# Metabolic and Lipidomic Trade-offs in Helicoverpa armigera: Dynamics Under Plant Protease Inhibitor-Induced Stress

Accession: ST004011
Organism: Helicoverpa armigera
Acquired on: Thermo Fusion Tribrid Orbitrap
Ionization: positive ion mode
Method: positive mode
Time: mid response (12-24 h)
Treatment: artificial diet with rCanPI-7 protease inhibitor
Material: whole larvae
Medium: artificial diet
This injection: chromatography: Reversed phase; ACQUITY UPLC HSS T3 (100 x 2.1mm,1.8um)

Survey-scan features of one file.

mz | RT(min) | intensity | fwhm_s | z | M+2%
447.280 | 0.95 | 6.1e5 | 13 | 1 | -
401.298 | 0.95 | 4.8e5 | 11 | 1 | -
275.199 | 0.95 | 4.2e5 | 22 | 1 | -
409.160 | 0.95 | 3.3e5 | 9 | 1 | -
372.241 | 0.95 | 3.1e5 | 9 | - | -
267.121 | 0.95 | 2.6e5 | 9 | - | -
431.215 | 0.95 | 2.6e5 | 9 | - | -
369.167 | 0.95 | 2.3e5 | 13 | 1 | -
281.100 | 0.95 | 2.2e5 | 11 | - | -
376.303 | 0.95 | 1.7e5 | 11 | - | -
269.209 | 0.95 | 1.4e5 | 25 | - | -
391.183 | 0.95 | 1.3e5 | 13 | - | -
255.147 | 0.95 | 1.3e5 | 7 | - | -
811.304 | 0.95 | 1.2e5 | 7 | - | -
253.139 | 0.95 | 9.9e4 | 7 | - | -
347.160 | 0.95 | 9.3e4 | 13 | - | -
374.288 | 0.95 | 8.8e4 | 13 | - | -
412.303 | 0.95 | 8.7e4 | 7 | - | -
277.189 | 0.95 | 8.6e4 | 7 | - | -
784.581 | 0.95 | 8.4e4 | 16 | - | -
283.116 | 0.95 | 8.4e4 | 11 | - | -
515.259 | 0.95 | 7.8e4 | 16 | - | -
418.220 | 0.95 | 7.7e4 | 7 | - | -
485.236 | 0.95 | 7.5e4 | 9 | - | -
281.170 | 0.95 | 7.4e4 | 13 | - | -
279.155 | 0.95 | 7.2e4 | 16 | - | -
263.090 | 0.95 | 7.1e4 | 7 | - | -
356.277 | 0.95 | 7.0e4 | 18 | - | -
758.565 | 0.95 | 6.7e4 | 16 | - | -
265.178 | 0.95 | 5.6e4 | 15 | - | -
253.178 | 0.95 | 5.6e4 | 15 | - | -
321.204 | 0.95 | 5.0e4 | 7 | - | -
580.367 | 0.95 | 5.0e4 | 7 | - | -
339.214 | 0.95 | 4.6e4 | 11 | - | -
475.277 | 0.98 | 7.9e5 | 11 | - | -
260.257 | 0.98 | 5.3e5 | 9 | - | -
556.357 | 0.98 | 3.9e5 | 7 | - | -
349.175 | 0.98 | 3.2e5 | 13 | - | -
370.329 | 0.98 | 3.0e5 | 11 | - | -
331.246 | 0.98 | 2.5e5 | 20 | 1 | -
258.277 | 0.98 | 2.4e5 | 9 | - | -
394.233 | 0.98 | 2.1e5 | 9 | - | -
502.288 | 0.98 | 1.7e5 | 11 | - | -
408.308 | 0.98 | 1.5e5 | 7 | - | -
333.201 | 0.98 | 1.0e5 | 7 | - | -
338.267 | 0.98 | 9.4e4 | 9 | - | -
477.303 | 0.98 | 8.9e4 | 9 | - | -
279.091 | 0.98 | 7.5e4 | 11 | - | -
375.209 | 0.98 | 7.0e4 | 7 | - | -
409.232 | 0.98 | 5.3e4 | 7 | - | -
328.246 | 0.98 | 5.1e4 | 15 | - | -
518.321 | 1.01 | 1.2e6 | 11 | 1 | -
348.308 | 1.01 | 1.0e6 | 9 | - | -
574.287 | 1.01 | 8.9e5 | 9 | 1 | -
572.272 | 1.01 | 7.0e5 | 9 | 1 | -
558.313 | 1.01 | 5.8e5 | 9 | 1 | -
556.298 | 1.01 | 4.8e5 | 9 | 1 | -
476.273 | 1.01 | 3.7e5 | 11 | 1 | -
379.186 | 1.01 | 3.7e5 | 13 | - | -
409.253 | 1.01 | 2.6e5 | 25 | - | -
351.251 | 1.01 | 2.1e5 | 16 | - | -
396.249 | 1.01 | 1.9e5 | 14 | - | -
460.360 | 1.01 | 1.8e5 | 9 | - | -
323.220 | 1.01 | 9.9e4 | 25 | - | -
425.227 | 1.04 | 1.0e6 | 13 | 1 | -
492.269 | 1.04 | 5.7e5 | 13 | 1 | -
383.217 | 1.04 | 4.4e5 | 20 | 1 | -
445.324 | 1.04 | 4.0e5 | 9 | 1 | -
440.334 | 1.04 | 2.9e5 | 23 | - | -
421.315 | 1.04 | 2.4e5 | 9 | - | -
465.024 | 1.04 | 2.3e5 | 7 | - | -
318.189 | 1.04 | 2.0e5 | 13 | - | -
507.232 | 1.04 | 1.9e5 | 13 | - | -
449.296 | 1.04 | 1.5e5 | 11 | - | -
269.173 | 1.04 | 1.4e5 | 11 | - | -
465.269 | 1.04 | 1.4e5 | 9 | - | -
414.213 | 1.04 | 1.3e5 | 9 | - | -
438.319 | 1.04 | 1.0e5 | 14 | - | -
480.329 | 1.04 | 9.3e4 | 14 | - | -
362.324 | 1.07 | 1.2e6 | 9 | 1 | -
649.522 | 1.07 | 4.1e5 | 7 | - | -
503.308 | 1.07 | 2.7e5 | 11 | - | -
318.287 | 1.07 | 2.5e5 | 9 | - | -
460.267 | 1.07 | 2.2e5 | 14 | 1 | -
346.257 | 1.07 | 2.0e5 | 22 | - | -
318.307 | 1.07 | 1.7e5 | 11 | - | -
467.021 | 1.07 | 1.7e5 | 9 | - | -
424.286 | 1.07 | 1.5e5 | 31 | - | -
274.319 | 1.07 | 1.2e5 | 9 | - | -
346.293 | 1.07 | 1.0e5 | 14 | - | -
445.264 | 1.07 | 8.8e4 | 22 | - | -
453.164 | 1.10 | 1.0e6 | 11 | 1 | -
340.280 | 1.10 | 8.3e5 | 11 | 1 | -
275.266 | 1.10 | 5.9e5 | 11 | - | -
341.194 | 1.10 | 3.1e5 | 11 | - | -
356.254 | 1.10 | 2.7e5 | 9 | - | -
381.201 | 1.10 | 2.6e5 | 22 | 1 | -
414.282 | 1.10 | 1.9e5 | 11 | - | -
274.542 | 1.10 | 1.5e5 | 9 | - | -
363.212 | 1.10 | 1.1e5 | 23 | - | -
435.212 | 1.13 | 1.1e6 | 12 | 1 | -
274.261 | 1.13 | 1.1e6 | 12 | - | -
274.286 | 1.13 | 7.8e5 | 11 | - | -
275.624 | 1.13 | 5.9e5 | 9 | - | -
272.930 | 1.13 | 5.8e5 | 9 | - | -
274.289 | 1.13 | 5.0e5 | 7 | - | -
274.253 | 1.13 | 3.9e5 | 11 | - | -
397.256 | 1.13 | 3.1e5 | 9 | - | -
371.277 | 1.13 | 3.1e5 | 11 | 1 | -
442.350 | 1.13 | 2.4e5 | 20 | - | -
277.279 | 1.13 | 2.3e5 | 9 | - | -
419.238 | 1.13 | 1.6e5 | 9 | - | -
437.191 | 1.13 | 1.4e5 | 14 | - | -
274.549 | 1.13 | 1.0e5 | 9 | - | -
198.220 | 1.13 | 8.2e4 | 7 | - | -
661.271 | 1.13 | 5.9e4 | 18 | - | -
427.243 | 1.16 | 4.5e5 | 16 | 1 | -
369.261 | 1.16 | 1.7e5 | 25 | - | -
470.256 | 1.16 | 1.3e5 | 9 | - | -
411.269 | 1.19 | 3.3e5 | 16 | 1 | -
520.315 | 1.19 | 1.1e5 | 16 | - | -
381.249 | 1.19 | 1.1e5 | 7 | - | -
375.154 | 1.19 | 1.1e5 | 7 | - | -
288.277 | 1.19 | 1.0e5 | 7 | - | -
372.345 | 1.19 | 8.9e4 | 18 | - | -
329.241 | 1.22 | 6.5e5 | 11 | 1 | -
450.319 | 1.22 | 6.4e5 | 11 | 1 | -
425.146 | 1.22 | 5.0e5 | 9 | 1 | -
423.212 | 1.22 | 3.5e5 | 29 | 1 | -
334.293 | 1.22 | 3.3e5 | 11 | 1 | -
432.308 | 1.22 | 2.6e5 | 12 | 1 | -
475.290 | 1.22 | 2.4e5 | 9 | 1 | -
407.238 | 1.22 | 2.3e5 | 14 | 1 | -
269.163 | 1.22 | 2.2e5 | 9 | - | -
359.180 | 1.22 | 2.0e5 | 9 | - | -
616.430 | 1.22 | 1.9e5 | 5 | - | -
494.285 | 1.22 | 1.4e5 | 27 | 1 | -
309.204 | 1.22 | 9.7e4 | 11 | - | -
230.246 | 1.22 | 7.2e4 | 9 | - | -
577.363 | 1.22 | 6.3e4 | 11 | - | -
431.228 | 1.22 | 6.1e4 | 7 | - | -
492.429 | 1.22 | 4.2e4 | 25 | - | -
387.191 | 1.25 | 1.2e6 | 11 | 1 | -
426.318 | 1.25 | 5.5e5 | 11 | 1 | -
343.293 | 1.25 | 3.3e5 | 11 | - | -
367.244 | 1.25 | 2.6e5 | 25 | - | -
409.172 | 1.25 | 2.5e5 | 11 | 1 | -
359.256 | 1.25 | 1.8e5 | 13 | 1 | -
414.297 | 1.25 | 1.7e5 | 11 | 1 | -
432.248 | 1.25 | 1.7e5 | 9 | 1 | -
300.288 | 1.25 | 1.7e5 | 11 | - | -
346.226 | 1.25 | 1.4e5 | 9 | - | -
469.262 | 1.25 | 1.3e5 | 13 | 1 | -
373.271 | 1.25 | 1.3e5 | 9 | - | -
518.282 | 1.25 | 1.1e5 | 16 | - | -
291.194 | 1.25 | 1.0e5 | 23 | - | -
365.275 | 1.25 | 1.0e5 | 11 | - | -
351.223 | 1.25 | 1.0e5 | 11 | - | -
441.338 | 1.25 | 9.2e4 | 20 | - | -
344.241 | 1.25 | 8.9e4 | 18 | - | -
485.236 | 1.25 | 8.0e4 | 11 | - | -
490.290 | 1.25 | 5.9e4 | 20 | 1 | -
494.248 | 1.25 | 5.5e4 | 9 | - | -
626.480 | 1.25 | 5.2e4 | 7 | - | -
404.217 | 1.25 | 4.7e4 | 9 | - | -
430.313 | 1.25 | 4.7e4 | 11 | - | -
423.272 | 1.25 | 4.1e4 | 29 | - | -
254.246 | 1.28 | 1.1e6 | 9 | 1 | -
463.254 | 1.28 | 7.5e5 | 11 | 1 | 5
408.272 | 1.28 | 4.1e5 | 11 | - | -
612.311 | 1.28 | 3.6e5 | 13 | 1 | -
619.284 | 1.28 | 2.5e5 | 13 | 1 | -
539.351 | 1.28 | 2.0e5 | 11 | - | -
554.342 | 1.28 | 1.4e5 | 11 | - | -
409.303 | 1.28 | 1.4e5 | 23 | - | -
639.248 | 1.28 | 1.2e5 | 14 | 1 | -
440.274 | 1.28 | 1.1e5 | 11 | - | -
288.297 | 1.28 | 1.0e5 | 13 | - | -
636.311 | 1.28 | 9.2e4 | 13 | - | -
470.356 | 1.28 | 8.2e4 | 11 | - | -
373.173 | 1.28 | 8.0e4 | 16 | - | -
633.241 | 1.28 | 7.9e4 | 11 | 1 | -
513.398 | 1.28 | 7.7e4 | 11 | - | -
641.266 | 1.28 | 7.6e4 | 11 | - | -
299.256 | 1.28 | 7.3e4 | 13 | - | -
349.196 | 1.28 | 5.8e4 | 13 | - | -
878.533 | 1.28 | 5.7e4 | 14 | - | -
721.401 | 1.28 | 5.7e4 | 7 | - | -
320.286 | 1.28 | 5.6e4 | 20 | - | -
365.170 | 1.28 | 5.4e4 | 11 | - | -
388.303 | 1.28 | 5.0e4 | 16 | - | -
465.140 | 1.28 | 4.2e4 | 25 | - | -
544.264 | 1.31 | 6.7e5 | 14 | 1 | 4
617.266 | 1.31 | 4.0e5 | 14 | 1 | -
332.314 | 1.31 | 3.3e5 | 11 | 1 | -
357.199 | 1.31 | 1.5e5 | 22 | - | -
601.274 | 1.31 | 1.5e5 | 14 | - | -
723.417 | 1.31 | 9.1e4 | 11 | - | -
784.581 | 1.31 | 8.3e4 | 36 | 1 | -
272.293 | 1.31 | 6.4e4 | 9 | - | -
488.273 | 1.31 | 4.9e4 | 20 | - | -
783.507 | 1.31 | 4.9e4 | 9 | - | -
390.261 | 1.31 | 4.8e4 | 11 | - | -
301.174 | 1.31 | 4.8e4 | 11 | - | -
577.274 | 1.34 | 9.4e5 | 14 | 1 | 6
466.290 | 1.34 | 6.0e5 | 14 | 1 | -
542.246 | 1.34 | 2.8e5 | 14 | 1 | -
360.308 | 1.34 | 2.7e5 | 14 | 1 | -
261.220 | 1.34 | 2.6e5 | 13 | 1 | -
647.446 | 1.34 | 1.7e5 | 13 | 1 | -
663.287 | 1.34 | 1.5e5 | 23 | 1 | -
450.288 | 1.34 | 1.5e5 | 11 | 1 | -
312.251 | 1.34 | 1.3e5 | 14 | - | -
363.191 | 1.34 | 1.0e5 | 20 | - | -
339.287 | 1.34 | 6.6e4 | 13 | - | -
783.568 | 1.34 | 5.6e4 | 53 | - | -
265.214 | 1.34 | 5.5e4 | 27 | - | -
558.220 | 1.34 | 5.3e4 | 13 | - | -
478.335 | 1.34 | 4.7e4 | 13 | - | -
355.257 | 1.37 | 3.7e5 | 18 | 1 | -
649.462 | 1.37 | 2.6e5 | 11 | 1 | -
322.272 | 1.37 | 2.2e5 | 14 | 1 | -
330.298 | 1.37 | 1.9e5 | 11 | - | -
252.231 | 1.37 | 1.6e5 | 13 | - | -
259.204 | 1.37 | 1.4e5 | 43 | 1 | -
687.417 | 1.37 | 1.4e5 | 11 | 1 | -
651.478 | 1.37 | 1.4e5 | 11 | 1 | -
325.235 | 1.37 | 1.2e5 | 29 | 1 | -
362.264 | 1.37 | 1.1e5 | 13 | - | -
669.428 | 1.37 | 9.9e4 | 14 | 1 | -
689.433 | 1.37 | 9.8e4 | 9 | 1 | -
332.277 | 1.37 | 7.7e4 | 29 | - | -
685.402 | 1.37 | 6.9e4 | 13 | - | -
424.243 | 1.37 | 6.6e4 | 14 | - | -
243.209 | 1.37 | 6.5e4 | 14 | - | -
377.239 | 1.37 | 6.3e4 | 14 | - | -
378.238 | 1.37 | 6.0e4 | 14 | - | -
559.263 | 1.37 | 5.7e4 | 13 | - | -
430.208 | 1.37 | 5.3e4 | 7 | - | -
863.542 | 1.37 | 5.3e4 | 16 | - | -
414.233 | 1.37 | 5.1e4 | 9 | - | -
985.687 | 1.37 | 4.4e4 | 7 | - | -
516.305 | 1.40 | 4.0e5 | 16 | 1 | -
307.225 | 1.40 | 3.2e5 | 16 | 1 | -
671.443 | 1.40 | 2.8e5 | 13 | 1 | -
673.459 | 1.40 | 2.7e5 | 11 | 1 | -
359.214 | 1.40 | 2.4e5 | 14 | 1 | -
409.278 | 1.40 | 1.9e5 | 14 | 1 | -
413.285 | 1.40 | 1.8e5 | 11 | 1 | -
260.257 | 1.40 | 1.5e5 | 13 | 1 | -
347.217 | 1.40 | 1.4e5 | 18 | 1 | -
520.298 | 1.40 | 1.2e5 | 13 | 1 | -
437.309 | 1.40 | 1.2e5 | 13 | - | -
507.269 | 1.40 | 1.1e5 | 16 | 1 | -
375.188 | 1.40 | 1.1e5 | 14 | - | -
429.259 | 1.40 | 8.7e4 | 13 | 1 | -
474.259 | 1.40 | 7.7e4 | 14 | - | -
373.292 | 1.40 | 7.6e4 | 11 | - | -
338.266 | 1.40 | 7.5e4 | 18 | - | -
444.366 | 1.40 | 6.6e4 | 22 | - | -
343.129 | 1.40 | 5.5e4 | 11 | - | -
330.262 | 1.43 | 9.4e5 | 20 | 1 | -
304.298 | 1.43 | 5.7e5 | 11 | 1 | -
358.293 | 1.43 | 5.3e5 | 16 | 1 | -
376.340 | 1.43 | 3.4e5 | 11 | 1 | -
365.227 | 1.43 | 1.6e5 | 32 | 1 | -
454.290 | 1.43 | 1.0e5 | 14 | - | -
504.305 | 1.43 | 1.0e5 | 13 | 1 | -
400.340 | 1.43 | 7.9e4 | 14 | - | -
327.076 | 1.43 | 7.3e4 | 7 | - | -
357.272 | 1.43 | 6.2e4 | 16 | - | -
564.228 | 1.43 | 6.2e4 | 20 | - | -
438.268 | 1.43 | 4.8e4 | 9 | - | -
489.258 | 1.43 | 4.4e4 | 13 | - | -
475.263 | 1.43 | 4.1e4 | 13 | - | -
370.293 | 1.46 | 1.8e5 | 13 | 1 | -
474.400 | 1.46 | 8.5e4 | 58 | - | -
427.201 | 1.46 | 7.5e4 | 13 | - | -
442.220 | 1.46 | 5.7e4 | 18 | - | -
571.284 | 1.46 | 5.6e4 | 14 | - | -
318.238 | 1.46 | 4.1e4 | 11 | - | -
343.257 | 1.49 | 2.3e5 | 9 | 1 | -
530.261 | 1.49 | 9.7e4 | 11 | - | -
539.237 | 1.49 | 9.1e4 | 13 | - | -
518.309 | 1.49 | 4.4e4 | 16 | - | -
365.238 | 1.49 | 4.1e4 | 7 | - | -
407.217 | 1.52 | 4.6e5 | 13 | 1 | -
409.232 | 1.52 | 3.7e5 | 11 | 1 | -
514.287 | 1.52 | 2.4e5 | 14 | 1 | -
414.319 | 1.52 | 1.7e5 | 13 | 1 | -
592.321 | 1.52 | 5.7e4 | 11 | - | -
538.347 | 1.55 | 1.1e6 | 16 | 1 | 6
351.251 | 1.55 | 7.4e5 | 18 | 1 | -
391.243 | 1.55 | 7.2e5 | 14 | 1 | -
393.258 | 1.55 | 6.1e5 | 18 | 1 | -
496.264 | 1.55 | 3.3e5 | 18 | 1 | -
390.355 | 1.55 | 3.3e5 | 9 | 1 | -
304.282 | 1.55 | 2.0e5 | 22 | - | -
560.329 | 1.55 | 1.3e5 | 14 | 1 | -
342.298 | 1.55 | 1.1e5 | 13 | - | -
356.277 | 1.55 | 9.4e4 | 11 | - | -
511.324 | 1.55 | 9.2e4 | 60 | - | -
496.300 | 1.55 | 7.7e4 | 16 | - | -
286.272 | 1.55 | 7.3e4 | 18 | - | -
364.280 | 1.55 | 7.0e4 | 9 | - | -
312.223 | 1.55 | 5.2e4 | 23 | - | -
553.274 | 1.55 | 5.2e4 | 13 | - | -
374.324 | 1.55 | 4.8e4 | 7 | - | -
732.543 | 1.55 | 4.6e4 | 16 | - | -
413.298 | 1.55 | 4.2e4 | 13 | - | -
436.215 | 1.55 | 4.1e4 | 11 | - | -
396.308 | 1.58 | 4.8e5 | 11 | 1 | -
333.201 | 1.58 | 4.3e5 | 18 | 1 | -
641.264 | 1.58 | 3.2e5 | 9 | - | -
324.285 | 1.58 | 3.0e5 | 7 | - | -
442.350 | 1.58 | 1.8e5 | 14 | - | -
368.311 | 1.58 | 1.5e5 | 7 | - | -
450.259 | 1.58 | 1.4e5 | 14 | - | -
470.345 | 1.58 | 8.8e4 | 7 | - | -
381.167 | 1.58 | 8.2e4 | 13 | - | -
429.330 | 1.58 | 7.7e4 | 20 | - | -
489.813 | 1.58 | 4.8e4 | 18 | - | -
619.282 | 1.61 | 1.0e6 | 16 | 1 | 6
409.303 | 1.61 | 5.3e5 | 14 | 1 | -
410.287 | 1.61 | 3.5e5 | 13 | 1 | -
635.257 | 1.61 | 1.2e5 | 14 | - | -
369.261 | 1.61 | 6.9e4 | 27 | - | -
1193.593 | 1.61 | 6.5e4 | 11 | - | -
302.313 | 1.64 | 1.0e6 | 9 | - | -
465.270 | 1.64 | 4.9e5 | 9 | 1 | -
302.290 | 1.64 | 3.6e5 | 13 | - | -
564.302 | 1.64 | 3.2e5 | 18 | 1 | -
381.272 | 1.64 | 2.8e5 | 13 | 1 | -
281.246 | 1.64 | 1.7e5 | 18 | 1 | -
848.559 | 1.64 | 1.2e5 | 13 | 1 | -
403.254 | 1.64 | 1.0e5 | 13 | - | -
580.278 | 1.64 | 8.3e4 | 16 | - | -
276.202 | 1.64 | 4.7e4 | 20 | - | -
287.220 | 1.64 | 4.6e4 | 47 | - | -
614.326 | 1.67 | 8.5e5 | 14 | 1 | 9
302.315 | 1.67 | 6.3e5 | 13 | - | -
852.531 | 1.67 | 3.8e5 | 9 | 1 | -
440.334 | 1.67 | 2.3e5 | 11 | 1 | -
850.515 | 1.67 | 2.2e5 | 9 | 1 | -
302.320 | 1.67 | 1.8e5 | 13 | - | -
966.610 | 1.67 | 1.7e5 | 5 | - | -
834.521 | 1.67 | 1.5e5 | 7 | - | -
1140.555 | 1.67 | 9.2e4 | 14 | 1 | -
758.565 | 1.67 | 6.6e4 | 47 | - | -
699.342 | 1.67 | 6.5e4 | 18 | - | -
1035.635 | 1.70 | 1.1e6 | 9 | 1 | 22
1015.570 | 1.70 | 7.1e5 | 14 | 1 | 25
500.310 | 1.70 | 5.8e5 | 11 | 1 | -
1057.616 | 1.70 | 5.0e5 | 7 | 1 | -
306.277 | 1.70 | 4.9e5 | 13 | 1 | -
519.300 | 1.70 | 4.2e5 | 11 | - | -
1043.552 | 1.70 | 3.8e5 | 11 | 1 | 19
1118.573 | 1.70 | 3.5e5 | 11 | 1 | 20
476.254 | 1.70 | 3.3e5 | 13 | - | -
303.301 | 1.70 | 2.4e5 | 9 | - | -
521.838 | 1.70 | 2.1e5 | 7 | - | -
1094.549 | 1.70 | 2.0e5 | 13 | 1 | -
514.841 | 1.70 | 1.9e5 | 5 | - | -
288.251 | 1.70 | 1.7e5 | 9 | - | -
560.236 | 1.70 | 1.4e5 | 16 | - | -
1136.595 | 1.70 | 1.2e5 | 11 | - | -
371.196 | 1.70 | 1.0e5 | 13 | - | -
355.282 | 1.70 | 9.9e4 | 28 | - | -
701.386 | 1.70 | 9.8e4 | 9 | - | -
263.235 | 1.70 | 9.4e4 | 22 | - | -
536.295 | 1.70 | 9.2e4 | 18 | - | -
852.476 | 1.70 | 9.0e4 | 11 | - | -
284.293 | 1.70 | 8.2e4 | 13 | - | -
256.298 | 1.70 | 8.1e4 | 14 | - | -
315.191 | 1.70 | 7.6e4 | 16 | - | -
202.076 | 1.70 | 7.3e4 | 11 | - | -
799.460 | 1.70 | 6.7e4 | 13 | - | -
555.350 | 1.70 | 6.4e4 | 22 | - | -
309.204 | 1.70 | 6.2e4 | 25 | - | -
536.211 | 1.70 | 6.1e4 | 18 | - | -
312.163 | 1.70 | 6.0e4 | 20 | - | -
410.324 | 1.70 | 5.5e4 | 24 | - | -
658.506 | 1.70 | 5.4e4 | 38 | - | -
429.086 | 1.70 | 5.3e4 | 36 | - | -
997.547 | 1.73 | 1.1e6 | 13 | 1 | 20
951.541 | 1.73 | 1.1e6 | 13 | 1 | 19
272.293 | 1.73 | 9.4e5 | 11 | 1 | -
836.536 | 1.73 | 8.7e5 | 9 | 1 | 13
500.274 | 1.73 | 8.4e5 | 16 | 1 | -
518.345 | 1.73 | 7.4e5 | 18 | 1 | -
1072.567 | 1.73 | 4.3e5 | 11 | 1 | 15
1019.529 | 1.73 | 3.0e5 | 16 | 1 | -
973.523 | 1.73 | 2.2e5 | 14 | 1 | -
514.230 | 1.73 | 2.2e5 | 16 | - | -
775.592 | 1.73 | 2.0e5 | 11 | 1 | -
844.529 | 1.73 | 1.3e5 | 49 | - | -
349.319 | 1.73 | 1.3e5 | 11 | - | -
1037.552 | 1.73 | 1.2e5 | 18 | - | -
768.500 | 1.73 | 1.1e5 | 9 | - | -
1062.579 | 1.73 | 9.0e4 | 11 | - | -
